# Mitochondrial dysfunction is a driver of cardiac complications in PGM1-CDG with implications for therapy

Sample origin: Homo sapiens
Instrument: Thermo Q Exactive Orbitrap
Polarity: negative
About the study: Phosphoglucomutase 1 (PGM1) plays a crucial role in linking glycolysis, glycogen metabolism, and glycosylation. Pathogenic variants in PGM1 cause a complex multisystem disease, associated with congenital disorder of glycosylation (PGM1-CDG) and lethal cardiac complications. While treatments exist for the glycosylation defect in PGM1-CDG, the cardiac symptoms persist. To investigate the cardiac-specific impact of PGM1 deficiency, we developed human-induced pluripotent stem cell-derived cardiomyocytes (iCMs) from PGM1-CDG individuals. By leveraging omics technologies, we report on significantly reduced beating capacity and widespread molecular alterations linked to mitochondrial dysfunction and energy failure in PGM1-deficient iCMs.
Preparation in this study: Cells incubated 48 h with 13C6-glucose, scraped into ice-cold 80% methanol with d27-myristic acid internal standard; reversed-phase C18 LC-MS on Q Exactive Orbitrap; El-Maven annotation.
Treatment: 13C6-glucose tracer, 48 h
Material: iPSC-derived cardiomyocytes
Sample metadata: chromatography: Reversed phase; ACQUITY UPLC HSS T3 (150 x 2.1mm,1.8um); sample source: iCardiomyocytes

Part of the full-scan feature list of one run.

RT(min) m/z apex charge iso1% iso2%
18.05 115.921 3.1e7 - - -
18.05 116.929 1.9e7 - - -
18.20 115.921 2.7e7 - - -
18.54 115.921 2.8e7 - - -
18.62 115.921 2.8e7 - - -
18.68 115.921 2.5e7 - - -
18.73 115.921 2.6e7 - - -
18.79 141.017 2.0e7 - - -
18.96 115.921 2.9e7 - - -
19.00 87.045 1.8e7 - - -
19.06 141.017 4.3e7 - - -
19.10 116.929 2.1e7 - - -
19.10 87.045 1.8e7 - - -
19.14 130.944 1.9e7 - - -
19.15 141.017 5.2e7 - - -
19.15 87.045 1.9e7 - - -
19.21 115.921 4.1e7 - - -
19.28 115.921 4.4e7 - - -
19.28 130.944 2.0e7 - - -
19.28 87.045 1.9e7 - - -
19.32 87.045 1.9e7 - - -
19.39 116.929 2.5e7 - - -
19.44 141.017 5.1e7 - - -
19.45 115.921 4.5e7 - - -
19.45 130.944 2.0e7 - - -
19.46 116.929 2.9e7 - - -
19.47 87.045 1.9e7 - - -
19.50 141.017 4.4e7 - - -
19.57 130.944 1.9e7 - - -
19.57 115.921 4.5e7 - - -
19.58 130.944 2.0e7 - - -
19.60 87.045 2.0e7 - - -
19.74 87.045 1.9e7 - - -
19.79 141.017 3.8e7 - - -
19.79 116.929 2.5e7 - - -
19.79 87.045 2.0e7 - - -
19.79 130.944 1.9e7 - - -
19.85 141.017 3.3e7 - - -
19.89 115.921 4.1e7 - - -
19.89 116.929 2.4e7 - - -
19.92 87.045 2.0e7 - - -
19.95 141.017 3.5e7 - - -
19.98 87.045 2.1e7 - - -
19.98 130.944 1.9e7 - - -
20.01 115.921 4.2e7 - - -
20.12 141.017 3.2e7 - - -
20.13 141.092 1.9e7 - - -
20.24 116.929 2.2e7 - - -
20.24 87.045 2.2e7 - - -
20.32 115.921 4.1e7 - - -
20.32 116.929 2.3e7 - - -
20.33 87.045 2.2e7 - - -
20.37 115.921 3.8e7 - - -
20.41 116.929 2.0e7 - - -
20.43 141.092 2.1e7 - - -
20.49 87.045 2.2e7 - - -
20.50 116.929 1.9e7 - - -
20.51 141.092 2.2e7 - - -
20.52 87.045 2.2e7 - - -
20.61 115.921 3.8e7 - - -
20.62 141.092 2.1e7 - - -
20.63 87.045 2.3e7 - - -
20.63 159.103 2.2e7 - - -
20.66 87.045 2.2e7 - - -
20.71 159.103 6.4e7 - - -
20.75 159.103 9.3e7 - - -
20.79 505.989 4.0e7 1 13 5
20.79 511.006 2.4e7 1 17 7
20.81 87.045 2.6e7 - - -
20.84 159.103 1.4e8 1 10 -
20.90 87.045 2.6e7 - - -
20.91 159.103 1.7e8 1 9 1
20.97 115.921 1.9e7 - - -
20.99 115.921 2.0e7 - - -
21.05 87.045 2.1e7 - - -
21.06 159.103 7.2e7 - - -
21.08 87.045 2.4e7 - - -
21.10 87.045 2.2e7 - - -
21.35 115.921 2.2e7 - - -
21.42 115.921 2.2e7 - - -
21.44 87.045 2.2e7 - - -
21.55 115.921 2.5e7 - - -
21.55 87.045 2.2e7 - - -
21.55 159.103 2.2e7 - - -
21.63 115.921 2.9e7 - - -
21.74 87.045 2.1e7 - - -
21.86 115.921 2.7e7 - - -
21.86 87.045 2.1e7 - - -
21.89 159.103 2.4e7 - - -
21.90 115.921 3.2e7 - - -
21.90 141.017 2.3e7 - - -
21.90 87.045 2.2e7 - - -
21.92 87.045 2.0e7 - - -
21.94 212.129 5.5e7 1 12 1
21.96 156.103 1.8e7 - - -
21.97 141.017 2.1e7 - - -
22.00 141.017 2.2e7 - - -
22.00 156.103 2.1e7 - - -
22.02 288.181 3.2e7 1 15 1
22.05 156.103 2.2e7 1 9 -
22.14 115.921 3.3e7 - - -
22.14 141.017 2.4e7 - - -
22.14 87.045 2.3e7 - - -
22.18 115.921 3.3e7 - - -
22.18 159.103 2.1e7 - - -
22.19 141.017 2.2e7 - - -
22.23 115.921 2.4e7 - - -
22.39 300.254 5.9e7 1 18 1
22.48 159.103 2.0e7 - - -
22.50 115.921 2.7e7 - - -
22.52 115.921 3.4e7 - - -
22.53 159.103 2.2e7 - - -
22.61 115.921 2.9e7 - - -
22.61 141.017 2.3e7 - - -
22.61 159.103 1.9e7 - - -
22.65 141.017 2.4e7 - - -
22.68 115.921 3.0e7 - - -
22.73 115.921 2.9e7 - - -
22.73 87.045 2.2e7 - - -
22.76 115.921 2.9e7 - - -
22.86 141.017 2.2e7 - - -
23.00 307.112 2.0e7 1 16 4
23.03 228.124 2.5e7 1 12 -
23.03 196.134 2.2e7 1 12 -
23.04 115.921 3.0e7 - - -
23.08 212.129 1.4e8 1 13 1
23.13 192.049 2.7e7 1 12 5
23.14 333.091 5.4e7 1 18 4
23.17 226.145 8.9e7 - - -
23.19 115.921 3.4e7 - - -
23.21 115.921 3.6e7 - - -
23.26 128.108 3.0e7 1 9 -
23.26 254.139 2.4e7 1 15 1
23.27 453.297 1.9e7 1 26 3
23.28 226.145 5.1e8 1 13 1
23.30 115.921 3.6e7 - - -
23.35 141.017 2.1e7 - - -
23.36 87.045 2.0e7 - - -
23.39 115.921 3.5e7 - - -
23.39 87.045 2.1e7 - - -
23.47 141.017 2.3e7 - - -
23.50 87.045 1.9e7 - - -
23.51 115.921 2.4e7 - - -
23.51 141.017 2.2e7 - - -
23.56 141.017 2.3e7 - - -
23.57 211.134 2.9e7 1 13 1
23.66 115.921 3.2e7 - - -
23.68 87.045 2.1e7 - - -
23.70 141.017 2.2e7 - - -
23.71 141.017 2.3e7 - - -
23.76 156.103 1.8e7 1 9 -
23.77 288.181 2.1e7 1 15 -
23.85 141.017 2.4e7 - - -
23.92 300.254 3.3e7 1 18 1
24.04 242.140 2.1e8 1 13 1
24.04 115.921 3.0e7 - - -
24.04 141.017 2.5e7 - - -
24.04 87.045 2.0e7 - - -
24.08 115.921 3.1e7 - - -
24.11 141.092 1.9e7 - - -
24.12 115.921 3.1e7 - - -
24.12 87.045 2.1e7 - - -
24.13 141.017 2.5e7 - - -
24.14 284.259 4.5e7 1 19 1
24.15 141.092 2.0e7 1 9 -
24.15 212.075 1.8e7 - - -
24.25 73.029 3.3e7 - - -
24.28 115.921 4.2e7 - - -
24.28 130.944 2.1e7 - - -
24.30 73.029 7.5e7 1 4 -
24.33 226.145 1.4e9 - - -
24.33 453.297 2.8e8 1 26 4
24.33 73.030 1.1e8 - - -
24.33 475.279 4.2e7 1 26 4
24.35 73.030 9.9e7 1 4 1
24.36 226.145 1.4e9 1 13 1
24.36 170.119 6.2e7 1 11 -
24.36 242.139 2.0e7 - - -
24.43 437.302 4.2e7 1 26 4
24.43 87.045 2.0e7 - - -
24.44 73.030 9.3e7 - - -
24.44 130.944 2.0e7 - - -
24.45 115.921 3.6e7 - - -
24.48 115.921 3.5e7 - - -
24.49 87.045 2.1e7 - - -
24.54 210.150 4.7e8 1 13 -
24.54 115.921 3.5e7 - - -
24.54 130.944 1.9e7 - - -
24.59 87.045 2.0e7 - - -
24.60 141.017 1.8e7 - - -
24.62 115.921 3.5e7 - - -
24.64 141.017 2.0e7 - - -
24.67 156.103 5.0e7 - - -
24.69 212.075 1.9e7 - - -
24.71 141.017 2.1e7 - - -
24.72 156.103 7.6e7 - - -
24.77 226.145 2.6e8 - - -
24.77 212.075 1.9e7 - - -
24.80 115.921 3.8e7 - - -
24.80 87.045 2.1e7 - - -
24.80 130.944 1.9e7 - - -
24.87 156.103 7.6e7 1 9 -
24.88 115.921 3.9e7 - - -
24.88 141.017 2.2e7 - - -
24.88 130.944 2.0e7 - - -
24.88 311.197 1.8e7 1 18 -
24.89 87.045 2.1e7 - - -
24.90 212.075 2.0e7 - - -
24.92 298.202 2.7e7 1 18 1
24.92 141.017 2.2e7 - - -
24.94 87.045 2.0e7 - - -
25.04 115.921 4.0e7 - - -
25.04 130.944 2.1e7 - - -
25.05 141.092 3.5e7 - - -
25.08 280.191 5.0e7 1 17 1
25.08 115.921 3.5e7 - - -
25.10 115.921 3.8e7 - - -
25.13 141.092 7.1e7 1 9 -
25.13 87.045 2.0e7 - - -
25.16 115.921 3.4e7 - - -
25.16 141.017 1.9e7 - - -
25.19 141.017 2.1e7 - - -
25.22 130.944 2.0e7 - - -
25.26 212.075 2.1e7 - - -
25.32 141.017 2.2e7 - - -
25.32 87.045 2.0e7 - - -
25.35 115.921 3.2e7 - - -
25.38 141.092 2.6e7 - - -
25.38 141.017 2.2e7 - - -
25.40 87.045 2.8e7 - - -
25.40 115.921 2.0e7 - - -
25.44 240.160 1.2e8 1 14 1
25.44 87.045 3.4e7 - - -
25.50 115.921 2.3e7 - - -
25.52 212.075 2.2e7 - - -
25.55 115.921 2.7e7 - - -
25.56 342.227 2.5e7 1 19 2
25.60 115.921 2.6e7 - - -
25.61 141.017 2.3e7 - - -
25.66 87.045 2.2e7 - - -
25.77 115.921 3.3e7 - - -
25.78 282.207 2.8e7 - - -
25.78 87.045 2.0e7 - - -
25.83 141.017 2.4e7 - - -
25.89 87.045 2.0e7 - - -
25.94 115.921 3.5e7 - - -
26.03 115.921 3.5e7 - - -
26.11 224.165 7.2e7 1 14 1
26.11 385.270 3.1e7 1 22 2
26.17 115.921 3.7e7 - - -
26.17 141.017 2.3e7 - - -
26.27 198.186 3.6e7 1 14 1
26.30 115.921 3.0e7 - - -
26.30 87.045 1.9e7 - - -
26.32 115.921 3.6e7 - - -
26.32 293.175 2.2e7 1 19 1
26.40 115.921 3.7e7 - - -
26.40 130.944 2.0e7 - - -
26.43 343.259 2.1e7 1 19 2
26.44 141.017 2.3e7 - - -
26.49 115.921 3.7e7 - - -
26.51 212.075 2.4e7 - - -
26.53 399.322 2.1e7 1 24 -
26.63 280.191 4.4e7 1 17 1
26.63 353.243 2.2e7 1 20 2
26.65 348.264 4.3e7 1 22 2
26.69 212.075 2.5e7 - - -
26.78 115.921 3.3e7 - - -
26.78 341.243 2.5e7 1 21 2
26.83 212.075 2.6e7 - - -
26.83 87.045 2.1e7 - - -
26.88 115.921 3.4e7 - - -
26.90 265.228 4.5e7 1 17 1
26.93 212.075 2.6e7 - - -
26.93 87.045 2.0e7 - - -
26.96 87.045 2.0e7 - - -
26.99 115.921 2.8e7 - - -
27.01 367.259 2.5e8 1 22 2
27.02 87.045 2.4e7 - - -
27.08 212.075 2.6e7 - - -
27.08 141.017 2.0e7 - - -
27.09 157.123 2.1e7 1 9 -
27.10 115.921 2.9e7 - - -
27.11 212.075 2.6e7 - - -
27.20 326.306 1.1e8 1 22 2
27.21 280.191 2.0e7 1 17 1
27.24 115.921 3.6e7 - - -
27.24 210.150 2.1e7 - - -
27.29 115.921 3.4e7 - - -
27.29 130.944 1.9e7 - - -
27.30 399.322 3.7e7 1 23 3
27.34 130.944 1.9e7 1 1 -
27.36 342.228 3.1e7 1 19 1
27.39 115.921 3.6e7 - - -
27.41 230.176 3.0e7 1 13 1
27.47 115.921 3.3e7 - - -
27.54 115.921 3.4e7 - - -
27.54 212.075 2.8e7 - - -
27.58 130.944 1.9e7 - - -
27.60 115.921 3.3e7 - - -
27.61 212.075 2.8e7 - - -
27.72 326.306 4.4e7 1 20 2
27.75 282.207 9.2e7 1 18 1
27.77 115.921 3.3e7 - - -
27.77 87.045 2.4e7 1 5 -
27.77 312.217 1.9e7 1 18 1
27.84 115.921 2.8e7 - - -
27.89 115.921 2.9e7 - - -
27.93 115.921 2.8e7 - - -
27.98 87.045 2.0e7 - - -
28.04 212.075 3.0e7 - - -
28.05 115.921 2.7e7 - - -
28.07 115.921 2.9e7 - - -
28.12 87.045 1.9e7 - - -
28.15 212.075 3.0e7 - - -
28.17 115.921 3.2e7 - - -
28.18 282.207 1.7e8 1 17 1
28.18 342.227 7.8e7 1 20 2
28.19 142.124 2.5e7 1 9 -
28.26 284.222 2.7e7 1 17 1
28.27 344.243 2.0e7 1 19 -
28.28 87.045 2.0e7 - - -
28.32 212.075 3.0e7 - - -
28.33 87.045 1.9e7 - - -
28.49 212.075 3.1e7 - - -
28.52 87.045 2.0e7 - - -
28.52 212.075 3.2e7 - - -
28.52 115.921 3.2e7 - - -
28.55 326.233 1.4e8 1 20 2
28.56 212.075 3.0e7 - - -
28.66 265.147 2.8e7 1 14 4
28.72 87.045 2.0e7 - - -
28.82 87.045 1.9e7 - - -
28.84 212.075 3.4e7 - - -
28.92 115.921 2.9e7 - - -
28.92 87.045 2.0e7 - - -
29.05 87.045 1.9e7 - - -
29.09 87.045 2.0e7 - - -
29.18 212.075 3.4e7 - - -
29.18 87.045 2.0e7 - - -
29.23 87.045 1.9e7 - - -
29.25 115.921 3.0e7 - - -
29.25 328.248 2.9e7 1 19 2
29.34 311.168 3.0e7 1 18 4
29.40 87.045 1.9e7 - - -
29.48 212.075 3.6e7 - - -
29.48 87.045 1.8e7 - - -
29.55 115.921 2.2e7 - - -
29.56 212.075 3.7e7 - - -
29.56 87.045 2.0e7 - - -
29.72 212.075 3.9e7 - - -
29.72 115.921 2.3e7 - - -
29.72 87.045 1.9e7 - - -
29.76 325.183 2.0e7 1 19 5
29.81 115.921 2.4e7 - - -
29.86 344.243 2.6e7 1 19 -
29.86 87.045 2.0e7 - - -
29.95 212.075 4.0e7 - - -
29.96 87.045 1.9e7 - - -
30.01 212.075 4.0e7 - - -
30.02 87.045 1.9e7 - - -
30.07 212.075 4.2e7 - - -
30.14 115.921 2.0e7 - - -
30.22 400.306 2.4e7 1 23 3
30.28 115.921 1.9e7 - - -
30.30 212.075 4.1e7 - - -
30.37 115.921 1.9e7 - - -
30.48 87.045 1.8e7 - - -
30.71 427.390 1.8e7 1 28 -
30.73 212.075 4.6e7 - - -
30.75 254.371 1.3e9 1 18 -
30.77 115.921 2.9e7 - - -
30.80 254.370 2.7e9 1 15 1
30.80 509.749 1.7e8 1 25 4
30.80 251.352 3.6e7 - - -
30.80 314.391 3.0e7 1 19 2
30.81 253.364 7.9e8 - - -
30.81 252.358 1.5e8 - - -
30.81 508.743 9.2e7 - - -
30.81 507.737 3.1e7 - - -
30.91 115.921 2.5e7 - - -
31.06 212.075 4.7e7 - - -
31.08 438.359 3.9e7 1 28 4
31.08 87.045 1.9e7 - - -
31.11 115.921 2.0e7 - - -
31.14 212.075 4.7e7 - - -
31.17 427.390 2.3e7 1 27 3
31.18 212.075 4.5e7 - - -
31.19 115.921 2.3e7 - - -
31.26 212.075 4.7e7 - - -
31.28 115.921 2.1e7 - - -
31.31 115.921 2.1e7 - - -
31.44 212.075 4.8e7 - - -
31.57 212.075 4.7e7 - - -
31.69 212.075 4.9e7 - - -
31.73 695.311 2.4e7 1 36 8
31.77 212.075 5.5e7 - - -
31.84 212.075 5.0e7 - - -
32.07 212.075 5.0e7 - - -
32.11 255.233 2.3e8 1 18 1
